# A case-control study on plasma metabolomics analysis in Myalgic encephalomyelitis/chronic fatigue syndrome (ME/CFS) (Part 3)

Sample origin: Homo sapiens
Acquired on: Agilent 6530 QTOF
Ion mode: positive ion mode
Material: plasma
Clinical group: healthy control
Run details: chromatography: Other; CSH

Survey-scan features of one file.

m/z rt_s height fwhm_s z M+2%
297.196 35 1.4e4 1 - -
375.137 36 4.1e4 3 1 7
348.125 36 3.8e4 2 1 -
418.203 36 1.9e4 2 1 -
331.099 36 1.9e4 2 1 -
432.221 36 1.6e4 2 - -
316.248 36 2.1e4 2 - -
228.196 36 1.9e4 3 - -
122.064 39 1.5e4 27 - -
286.143 42 1.4e5 3 1 3
373.248 44 1.6e4 5 1 -
341.279 47 2.8e5 2 1 3
428.383 47 5.7e4 2 1 -
385.316 47 2.7e4 2 1 -
442.399 47 2.1e4 2 1 -
331.218 54 1.7e4 2 - -
468.307 60 2.6e4 3 1 8
448.325 61 1.1e5 3 1 5
267.185 63 5.1e5 3 - -
268.190 63 1.8e5 3 - -
269.197 64 3.8e4 3 - -
494.323 66 2.3e4 5 1 7
422.373 66 2.3e4 3 1 -
286.273 68 3.6e5 3 1 3
268.262 68 5.9e4 3 1 -
520.339 69 3.5e4 3 1 -
568.339 70 2.5e4 3 1 9
122.062 72 1.5e4 9 - -
544.339 73 1.2e5 3 1 7
482.323 73 1.6e4 3 1 -
187.060 74 1.7e4 144 - -
520.339 75 4.5e5 3 1 6
609.228 75 1.2e4 3 1 30
620.435 77 1.1e4 3 1 -
247.226 78 3.7e4 3 1 -
264.252 78 2.0e4 2 1 -
576.410 78 1.4e4 2 1 -
308.278 78 1.7e4 3 1 -
532.383 78 1.1e4 3 1 -
466.291 81 3.9e4 3 1 -
496.338 82 2.1e5 3 1 5
122.062 84 1.4e4 9 - -
546.354 86 1.9e4 5 1 9
554.392 89 1.2e4 3 - -
496.337 90 3.1e6 3 1 5
991.670 90 1.7e5 2 1 19
518.320 90 7.8e4 3 1 11
1013.652 90 1.2e4 2 1 -
1116.535 90 1.2e4 3 1 76
522.354 91 4.0e4 4 1 -
122.055 92 1.3e4 4 - -
585.227 92 1.2e4 3 1 39
156.113 93 1.3e4 176 - -
122.063 95 1.3e4 4 - -
634.451 98 1.2e4 3 1 9
522.354 99 2.5e5 3 1 7
510.355 101 2.5e4 4 - -
480.341 102 1.5e4 4 1 -
174.127 108 3.5e4 3 1 -
510.355 111 3.5e5 4 1 7
426.357 111 1.2e4 4 1 -
524.371 124 4.5e4 4 1 7
122.064 124 1.4e4 21 - -
372.310 133 2.9e4 2 1 -
355.282 133 1.3e4 2 - -
524.370 136 9.0e5 3 1 6
613.259 136 1.5e4 5 1 39
546.353 136 1.5e4 3 1 -
122.064 141 1.3e4 14 - -
410.261 141 1.2e4 3 1 13
286.229 149 1.3e4 3 1 -
369.382 150 2.3e4 4 1 -
122.061 155 1.5e4 5 - -
331.283 161 2.0e4 4 - -
714.468 162 1.2e4 3 1 -
350.303 166 1.2e4 22 - -
298.273 169 1.5e4 3 - -
374.325 170 6.4e4 3 1 -
357.299 170 4.3e4 3 1 -
339.289 170 1.1e4 3 - -
430.365 173 2.1e4 2 1 -
473.430 173 1.9e4 3 1 -
122.062 173 1.4e4 31 - -
345.299 177 3.8e4 3 - -
327.288 177 1.5e4 3 - -
518.368 178 1.3e4 3 1 -
228.198 180 1.7e4 2 1 -
226.205 180 1.4e4 2 - -
473.431 180 2.0e4 3 1 -
432.403 181 1.7e4 5 - -
418.386 181 1.2e4 5 - -
345.299 182 3.5e5 3 1 4
367.281 182 2.7e5 2 1 -
362.325 182 2.0e5 3 1 4
327.288 182 5.2e4 3 - -
711.573 182 5.0e4 2 1 -
522.879 182 4.5e4 4 1 13
366.263 182 3.1e4 26 - -
714.604 182 2.5e4 2 1 -
546.917 182 2.3e4 64 - -
389.336 182 1.5e4 2 - -
532.901 182 1.4e4 6 1 25
775.161 182 1.4e4 3 1 -
713.596 182 1.3e4 2 - -
369.347 182 1.1e4 4 - -
520.885 182 1.1e4 4 1 -
446.419 183 1.9e4 4 1 8
211.193 185 9.8e4 30 1 34
239.224 185 3.9e4 6 - -
225.208 186 9.9e4 5 1 35
439.212 186 1.5e4 4 - -
425.197 186 1.9e4 5 - -
241.221 186 1.4e4 5 - -
500.429 187 5.1e4 2 1 -
284.295 188 2.1e4 2 1 -
122.058 188 1.3e4 4 - -
381.299 189 4.1e5 2 1 5
399.309 189 1.1e5 3 1 6
236.166 189 1.4e4 4 - -
421.292 189 7.5e5 3 1 4
443.347 189 1.5e5 4 1 6
413.267 189 2.2e4 4 - -
437.265 189 2.2e4 3 1 -
811.568 189 1.7e4 3 1 17
416.336 190 1.1e6 3 1 5
339.288 190 6.5e4 3 1 5
563.943 191 1.5e5 134 - -
500.429 191 7.2e4 3 1 7
486.414 191 5.2e4 3 1 8
561.948 191 3.0e4 108 - -
458.384 191 2.3e4 3 1 -
472.398 191 2.2e4 3 - -
564.944 194 6.2e4 120 - -
550.928 194 1.6e4 87 1 -
300.288 194 1.6e4 3 - -
547.925 194 1.5e4 84 - -
576.417 195 1.3e4 2 1 -
359.314 196 1.5e4 11 1 -
376.341 197 1.3e4 8 - -
681.492 204 1.6e4 3 2 -
565.944 205 2.7e4 109 - -
659.480 205 2.1e4 3 2 -
568.426 205 4.8e4 3 1 -
637.467 205 2.1e4 3 2 -
567.416 205 1.2e4 3 - -
566.410 205 1.1e4 4 - -
149.023 206 3.7e4 4 1 -
391.284 206 5.0e5 3 1 5
478.388 206 4.4e5 3 1 7
492.403 206 1.5e5 3 1 8
803.542 206 9.3e4 2 1 16
413.265 206 7.2e4 3 1 -
435.320 206 6.5e4 4 1 9
464.373 206 3.6e4 3 1 -
615.454 206 2.1e4 3 2 -
450.355 206 1.9e4 3 1 -
593.440 207 2.2e4 3 2 -
571.427 208 2.0e4 3 2 -
122.061 209 1.5e4 27 - -
549.415 209 1.8e4 3 1 -
549.927 210 3.8e4 105 - -
338.340 210 2.7e4 3 1 -
527.402 210 1.8e4 3 2 -
505.387 211 1.2e4 3 2 -
636.460 211 1.1e4 3 - -
948.718 212 1.1e4 3 1 23
483.376 212 1.1e4 3 2 -
904.693 213 1.1e4 3 1 25
860.665 214 1.2e4 3 1 26
439.212 215 1.7e4 25 - -
816.640 216 1.2e4 3 1 20
425.196 217 2.0e4 13 - -
772.613 217 1.1e4 3 1 -
368.424 218 4.2e4 4 1 6
312.326 219 1.1e4 3 1 -
301.141 220 1.7e4 22 1 -
338.340 222 5.2e4 3 1 -
382.377 222 4.4e4 3 1 -
122.060 224 1.5e4 12 - -
506.418 226 1.4e4 17 1 -
419.314 231 1.3e4 17 - -
122.061 243 1.4e4 16 - -
227.205 245 4.6e4 65 - -
253.239 245 1.3e4 65 - -
241.221 246 1.8e4 65 - -
226.211 247 2.0e4 65 - -
675.542 250 1.6e5 4 1 11
800.407 250 1.2e4 4 1 57
439.377 254 7.5e4 4 1 -
479.374 256 5.3e4 4 1 7
457.388 256 3.1e4 4 1 8
474.414 256 1.7e5 4 1 6
701.558 256 1.6e5 5 1 12
935.750 256 1.1e5 3 1 22
257.210 256 4.6e4 5 1 -
530.475 256 2.9e4 5 1 10
558.508 257 9.6e4 5 1 9
544.492 257 6.7e4 5 1 -
501.425 257 4.9e4 5 1 8
516.461 257 2.7e4 5 - -
239.224 260 5.3e4 64 - -
425.196 260 2.7e4 27 - -
439.212 263 2.2e4 28 - -
754.538 263 2.1e4 4 1 14
830.568 267 1.1e4 6 1 -
689.558 267 7.9e4 5 1 8
730.537 268 6.3e4 5 1 12
122.062 271 1.3e4 4 - -
780.552 274 2.6e5 4 1 -
806.568 274 1.0e5 5 1 16
212.195 277 2.0e4 81 - -
756.553 279 1.1e5 14 1 13
782.569 280 3.1e5 5 1 16
768.553 280 2.0e4 5 1 -
768.557 281 2.0e4 5 1 -
225.208 281 1.4e5 65 - -
512.502 281 2.4e4 14 1 -
1485.131 285 1.1e4 3 1 -
744.553 285 8.8e4 5 1 14
725.556 285 7.1e4 5 1 12
1406.137 285 3.2e4 4 1 48
479.391 286 1.2e4 23 - -
1509.133 287 7.8e4 4 1 52
703.573 288 1.9e6 7 1 12
376.395 288 1.8e4 2 - -
577.518 288 1.7e4 3 1 -
522.879 288 4.9e4 9 1 11
862.624 288 2.9e4 3 1 78
1612.129 289 2.1e5 4 1 63
806.568 289 4.4e6 4 1 19
828.550 289 9.8e4 5 1 18
1588.128 289 1.7e4 5 1 57
1693.120 289 1.2e4 3 1 58
764.559 290 3.1e4 5 1 -
886.510 290 1.8e4 4 - -
520.885 290 1.1e4 9 - -
627.534 290 1.9e5 5 1 12
887.561 290 8.3e4 5 1 19
904.589 291 3.4e4 6 1 17
706.542 291 1.5e5 4 1 12
770.568 291 3.4e4 6 1 15
909.544 291 2.8e4 4 1 22
790.573 291 1.3e4 5 1 -
729.589 292 7.7e5 4 1 12
369.351 292 2.6e5 5 1 5
832.584 292 2.0e5 4 1 20
776.579 292 4.0e4 4 1 21
794.569 292 2.7e4 5 1 -
751.571 292 1.4e4 4 1 24
439.212 292 1.3e4 7 - -
213.190 293 5.1e4 10 - -
863.562 293 2.0e4 3 - -
211.193 294 1.4e5 91 - -
603.533 294 8.2e4 3 1 10
766.571 294 2.0e4 7 1 -
416.363 294 1.6e4 4 - -
840.621 296 1.6e4 5 1 24
732.554 296 2.1e5 7 1 13
1514.112 297 3.7e4 4 1 -
862.509 297 1.7e4 5 1 55
764.525 298 2.5e4 3 1 -
782.568 298 4.4e6 5 1 16
1564.129 298 4.4e5 4 1 54
804.551 298 1.6e5 5 1 -
1628.100 298 2.8e4 4 1 59
1586.109 298 2.5e4 4 1 79
1688.998 298 1.2e4 5 1 93
705.589 299 7.3e4 5 1 13
1590.143 300 9.3e4 4 1 52
1616.155 300 1.2e4 4 1 57
808.584 301 7.0e5 6 1 16
830.567 301 2.4e4 5 1 -
1540.125 301 2.0e5 4 1 -
1567.142 301 1.0e5 8 - -
1604.099 301 1.3e4 4 1 -
1562.110 301 1.2e4 4 1 -
536.164 302 3.6e4 4 1 35
790.572 303 4.2e4 6 1 -
760.946 303 1.5e4 2 - -
758.568 303 8.3e6 6 1 16
1516.127 303 9.5e5 5 1 48
780.550 303 2.6e5 7 1 -
1538.109 303 7.4e4 5 1 -
1159.828 303 2.1e4 5 1 -
1538.607 304 1.4e4 4 1 38
781.052 305 1.5e4 5 - -
1159.328 305 1.4e4 5 1 31
717.589 305 1.8e5 5 1 11
1580.100 305 4.4e4 6 1 50
1475.148 305 1.7e4 5 1 50
838.510 306 1.4e4 9 1 48
1542.142 307 1.4e5 4 1 49
820.584 307 2.2e4 9 1 24
816.609 307 1.9e4 7 1 -
740.526 307 1.2e4 3 1 -
834.599 310 2.0e4 14 1 20
186.057 311 6.7e4 278 - -
818.604 312 3.5e4 6 1 -
1592.157 312 2.2e4 8 1 63
429.372 313 1.6e4 6 - -
784.583 314 1.4e6 11 1 14
766.574 314 2.2e5 5 1 -
1568.159 314 6.4e4 4 1 51
806.566 314 4.8e4 11 1 -
746.569 314 4.8e4 5 1 -
430.379 314 4.3e4 5 - -
431.385 314 2.8e4 5 1 -
1550.147 314 2.5e4 4 1 54
748.543 314 1.6e4 5 1 29
842.637 314 1.4e4 9 1 -
788.575 314 1.2e4 5 1 -
864.524 314 1.2e4 11 1 -
792.589 316 6.1e4 6 1 -
796.585 316 5.1e4 7 1 14
640.586 318 1.9e4 6 - -
226.211 318 1.9e4 24 - -
239.224 319 4.6e4 24 1 -
439.212 320 1.5e4 17 1 -
768.589 321 2.2e5 6 1 -
742.573 321 1.4e5 6 1 -
227.205 321 4.8e4 24 - -
425.196 321 1.9e4 23 - -
241.221 321 1.8e4 20 - -
794.604 324 2.0e5 7 1 17
772.584 324 1.0e5 7 1 16
540.534 325 3.1e4 9 1 12
812.606 325 2.1e4 6 1 -
724.527 325 2.4e4 5 1 -
1628.193 325 1.1e4 4 1 78
122.055 326 1.4e4 73 - -
834.600 326 6.8e5 5 1 18
731.605 326 3.5e5 6 1 14
810.600 326 1.4e5 7 1 -
856.580 326 2.3e4 5 1 18
1668.188 326 2.1e4 4 1 64
754.603 326 1.1e4 6 1 -
1264.891 327 2.2e4 4 1 42
753.585 327 1.8e4 6 - -
820.620 327 1.8e4 9 1 29
744.589 327 1.2e5 6 1 14
1194.814 327 3.8e4 4 1 36
492.419 327 1.6e4 4 1 -
780.621 328 3.6e4 6 - -
750.547 328 2.4e4 6 - -
1502.091 328 1.6e4 4 1 -
579.534 329 3.4e5 5 1 10
734.569 329 2.4e5 5 1 13
838.648 329 2.9e4 4 1 16
751.548 329 2.8e4 5 1 -
774.540 329 1.6e4 3 1 -
479.391 329 1.4e4 35 - -
1504.123 329 1.1e4 4 - -
770.602 330 5.5e4 6 1 -
781.627 330 2.0e4 4 - -
757.620 330 9.5e4 6 1 22
1511.122 330 2.1e4 3 1 45
1595.178 330 1.3e4 5 - -
1494.143 331 2.2e4 3 1 50
1533.118 331 1.2e4 4 1 43
818.633 332 1.3e4 6 1 -
1520.158 332 2.8e5 4 1 47
799.601 332 1.1e4 11 1 -
1542.142 333 1.9e4 4 1 74
1584.130 333 1.7e4 4 1 49
840.526 333 1.4e4 6 1 53
760.583 334 3.6e6 6 1 13
782.568 334 1.3e5 6 - -
783.589 334 6.3e4 4 - -
798.598 334 2.2e4 12 - -
523.881 334 1.2e4 22 1 -
1570.174 335 2.3e5 4 1 53
1592.158 335 1.6e4 4 1 87
792.556 335 1.8e4 4 1 -
1634.144 336 1.5e4 4 1 63
810.599 336 2.4e6 6 1 16
832.582 336 8.8e4 5 1 -
836.615 337 1.5e5 6 1 18
1620.191 337 1.4e5 4 1 58
1646.203 337 1.9e4 4 1 60
890.542 337 1.1e4 6 1 66
552.431 338 1.2e4 5 1 -
733.620 339 2.1e4 5 - -
1596.191 340 1.2e5 4 1 52
1546.174 340 3.2e4 6 1 53
610.184 340 3.1e4 4 1 46
734.611 340 1.1e4 4 1 -
818.607 341 1.6e4 6 1 -
522.595 342 1.3e4 6 - -
786.599 343 4.3e6 6 1 16
1572.191 343 4.4e5 5 1 54
808.582 343 1.7e5 6 1 -
1594.173 343 2.9e4 5 1 -
1636.161 343 2.9e4 5 1 57
809.081 343 1.2e4 6 1 -
866.540 343 2.1e4 8 1 -
1697.056 344 1.2e4 6 1 100
768.555 345 3.4e4 5 1 -
745.617 346 2.8e4 6 1 15
844.652 346 2.0e4 8 1 29
718.572 347 3.1e4 6 1 -
